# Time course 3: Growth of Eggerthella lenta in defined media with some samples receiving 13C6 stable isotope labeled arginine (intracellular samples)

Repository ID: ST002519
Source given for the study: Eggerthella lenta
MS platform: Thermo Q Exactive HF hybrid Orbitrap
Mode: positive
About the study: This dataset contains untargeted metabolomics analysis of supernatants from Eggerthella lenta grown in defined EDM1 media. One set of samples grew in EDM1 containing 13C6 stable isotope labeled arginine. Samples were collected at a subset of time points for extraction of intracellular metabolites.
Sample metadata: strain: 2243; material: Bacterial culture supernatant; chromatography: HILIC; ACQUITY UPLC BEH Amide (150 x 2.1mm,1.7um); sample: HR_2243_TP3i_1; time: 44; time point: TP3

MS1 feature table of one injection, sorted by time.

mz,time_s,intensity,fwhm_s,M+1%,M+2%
214.0490,151,6.3e4,3,-,-
298.0975,151,5.1e4,10,-,-
337.1215,151,4.3e4,48,-,-
214.1091,152,3.8e5,9,-,-
214.0671,152,2.9e5,2,-,-
141.9688,152,8.2e4,8,-,-
183.0016,152,6.3e4,9,-,-
77.0390,152,6.4e5,21,-,-
142.0040,152,1.6e5,19,-,-
214.0598,152,1.0e5,4,-,-
214.2061,152,4.9e4,5,-,-
198.1770,154,2.7e5,12,-,-
164.0742,154,1.2e5,4,-,-
215.1043,154,9.5e4,5,-,-
198.1954,154,8.0e4,8,-,-
228.2685,154,7.5e4,7,-,-
239.1495,154,6.2e4,59,-,-
371.3160,154,4.6e4,16,-,-
215.0358,154,4.1e4,5,-,-
92.0370,154,2.7e5,39,-,-
226.0126,154,1.2e5,39,-,-
246.2428,154,8.7e4,12,-,-
366.7985,154,5.1e4,13,-,-
181.0151,154,4.3e4,41,-,-
167.1182,156,4.1e4,7,-,-
272.2951,156,4.8e5,5,18,-
385.3794,156,1.0e5,5,-,-
401.2622,156,4.9e4,6,-,-
144.9626,156,4.9e4,14,-,-
214.0295,157,1.9e5,6,-,-
99.0138,157,7.8e4,7,-,-
118.0679,157,5.2e4,4,-,-
214.1122,157,2.0e5,5,-,-
215.1050,157,1.1e5,7,-,-
214.1191,157,9.3e4,20,-,-
198.1960,157,9.2e4,7,-,-
214.0543,157,7.0e4,29,-,-
214.0493,157,5.9e4,5,-,-
212.1186,158,1.7e5,6,-,-
99.0133,158,5.8e4,4,-,-
221.9939,158,4.9e4,7,-,-
187.9813,158,4.6e4,10,-,-
288.2900,159,4.8e5,5,21,-
140.9667,159,5.7e4,5,-,-
214.2037,159,4.4e4,9,-,-
87.0918,159,5.1e5,56,-,-
96.9610,159,1.1e5,9,-,-
144.9755,159,8.9e4,24,-,-
196.1530,159,8.5e4,21,-,-
110.5219,159,4.7e4,14,-,-
449.8147,159,4.6e4,10,-,-
210.1850,159,4.5e4,34,-,-
301.2853,160,5.7e5,15,21,-
208.1810,160,2.4e5,133,-,-
214.1440,160,2.3e5,5,-,-
142.0040,160,1.7e5,18,-,-
348.3112,160,1.1e5,5,-,-
126.0915,160,9.6e4,12,-,-
99.9691,160,7.3e4,2,-,-
155.1181,160,5.6e4,65,-,-
206.0669,160,5.4e4,14,-,-
258.8859,160,4.8e4,5,-,-
308.0954,160,4.6e4,9,-,-
223.0544,160,4.6e4,11,-,-
143.1180,160,4.2e4,9,-,-
100.0778,160,4.1e4,4,-,-
214.0305,161,2.6e5,5,14,-
152.1071,161,6.1e4,6,-,-
294.9050,161,4.9e4,5,-,-
196.1615,161,2.4e5,56,-,-
178.9750,161,1.2e5,6,-,-
215.1041,161,8.7e4,12,-,-
327.3372,161,4.7e4,4,-,-
116.9747,162,7.9e4,6,-,-
201.9913,162,6.9e5,6,-,-
200.2372,162,1.9e5,8,-,-
116.1435,162,1.1e5,20,-,-
214.0604,162,1.1e5,6,-,-
292.9044,162,1.0e5,6,-,-
197.1686,162,9.1e4,6,-,-
196.1202,162,7.4e4,14,-,-
182.9978,162,6.8e4,30,-,-
158.9692,162,5.1e4,8,-,-
199.9963,162,4.9e4,5,-,-
438.8348,163,1.8e5,6,-,-
335.9310,163,1.1e5,4,-,-
333.9310,163,1.0e5,5,-,-
196.1837,163,8.0e4,4,-,-
99.0136,163,7.9e4,5,-,-
440.8353,163,6.5e4,5,-,-
538.7601,163,5.9e4,5,-,-
157.1702,163,8.8e4,12,-,-
64.0160,163,5.3e4,3,-,-
193.1056,163,4.4e4,12,-,-
182.1905,164,1.7e5,8,-,-
99.0137,164,6.4e4,8,-,-
228.0082,164,5.0e4,11,-,-
219.0484,164,4.9e4,16,-,-
357.3479,165,3.0e5,5,22,-
237.2324,166,5.6e4,22,-,-
184.5399,167,4.9e4,22,-,-
214.1472,168,3.4e5,10,-,-
176.0741,168,2.8e5,17,-,-
141.9534,168,1.9e5,5,-,-
144.9769,168,7.6e4,8,-,-
313.1436,168,4.4e4,39,-,-
144.9626,168,4.4e4,14,-,-
214.9774,169,8.5e4,8,-,-
213.2077,169,7.7e4,8,-,-
299.3061,169,5.2e5,5,19,-
60.0446,169,4.9e5,82,-,-
183.0308,169,6.2e4,32,-,-
272.1860,169,4.5e4,8,-,-
214.0673,170,2.0e5,6,-,-
146.1178,170,1.8e5,6,-,-
198.1956,170,8.1e4,13,-,-
196.2214,170,7.3e4,15,-,-
230.2478,170,6.0e4,12,-,-
140.9667,170,5.2e4,4,-,-
215.1049,171,1.0e5,14,-,-
449.8147,171,4.4e4,14,-,-
196.1798,172,2.2e5,30,-,-
141.9691,172,7.5e4,9,-,-
196.1508,172,6.1e4,7,-,-
214.2052,172,5.7e4,14,-,-
198.1744,172,5.5e4,4,-,-
99.0135,173,5.7e4,3,-,-
196.1561,173,8.7e4,8,-,-
136.1123,173,8.1e4,7,-,-
196.1867,173,7.9e4,7,-,-
141.9912,173,5.2e4,6,-,-
165.1139,173,4.2e4,16,-,-
87.0918,174,5.2e5,10,-,-
209.9460,174,5.5e4,8,-,-
99.9692,174,5.2e4,10,-,-
464.7231,174,4.8e4,18,-,-
197.1679,175,1.0e5,35,-,-
140.9668,175,6.6e4,11,-,-
156.1385,175,5.2e4,26,-,-
187.9814,175,4.9e4,9,-,-
231.1030,175,4.7e4,4,-,-
198.1769,175,2.8e5,23,-,-
214.0699,175,2.5e5,2,-,-
196.1523,175,6.3e4,4,-,-
434.8218,175,4.7e4,9,-,-
214.1501,176,2.2e5,5,-,-
218.2120,176,1.6e5,9,-,-
246.2429,176,5.7e4,8,-,-
229.2000,176,4.9e4,12,-,-
438.3794,176,4.6e4,12,-,-
214.1158,176,2.0e5,5,-,-
214.9766,176,9.2e4,5,-,-
154.1228,176,4.4e4,6,-,-
214.1191,177,8.1e4,13,-,-
99.0138,177,6.0e4,7,-,-
318.9083,177,5.9e4,17,-,-
366.7983,177,4.4e4,41,-,-
214.0300,178,2.3e5,6,-,-
214.1445,178,2.0e5,4,-,-
215.1052,178,1.1e5,8,-,-
196.1836,178,9.7e4,19,-,-
213.2084,178,9.0e4,6,-,-
198.1957,178,9.0e4,13,-,-
234.1153,178,5.8e4,11,-,-
309.8955,178,4.7e4,20,-,-
214.0578,178,9.3e4,8,-,-
404.8165,178,4.7e4,56,-,-
180.1384,178,4.5e4,8,-,-
214.0706,179,3.9e5,7,-,-
125.1075,179,3.1e5,67,-,-
214.1124,179,2.7e5,3,-,-
196.1593,179,2.4e5,180,-,-
141.9525,179,1.9e5,19,-,-
214.0638,179,1.2e5,9,-,-
160.9730,179,1.1e5,9,-,-
96.9611,179,1.1e5,13,-,-
196.1529,179,9.8e4,4,-,-
538.7233,179,8.9e4,37,-,-
182.9698,179,7.0e4,8,-,-
404.3008,179,4.4e4,12,-,-
97.9652,179,4.3e4,10,-,-
182.9759,179,2.2e5,13,-,-
183.9850,179,1.9e5,6,-,-
144.9755,179,9.0e4,16,-,-
114.9353,179,4.4e4,19,-,-
98.0137,179,4.4e4,4,-,-
434.8217,179,4.3e4,6,-,-
435.8199,180,4.9e4,33,-,-
159.0267,181,4.5e4,25,-,-
142.0040,181,1.8e5,24,-,-
197.1680,181,8.8e4,15,-,-
143.1182,181,4.1e4,5,-,-
271.2748,182,7.0e5,5,16,-
98.0714,182,8.7e4,150,-,-
99.0138,182,6.4e4,5,-,-
87.0918,182,6.1e5,8,-,-
184.9895,182,8.8e4,13,-,-
234.1153,182,6.3e4,43,-,-
133.9271,182,5.9e4,22,-,-
182.9402,182,5.8e4,23,-,-
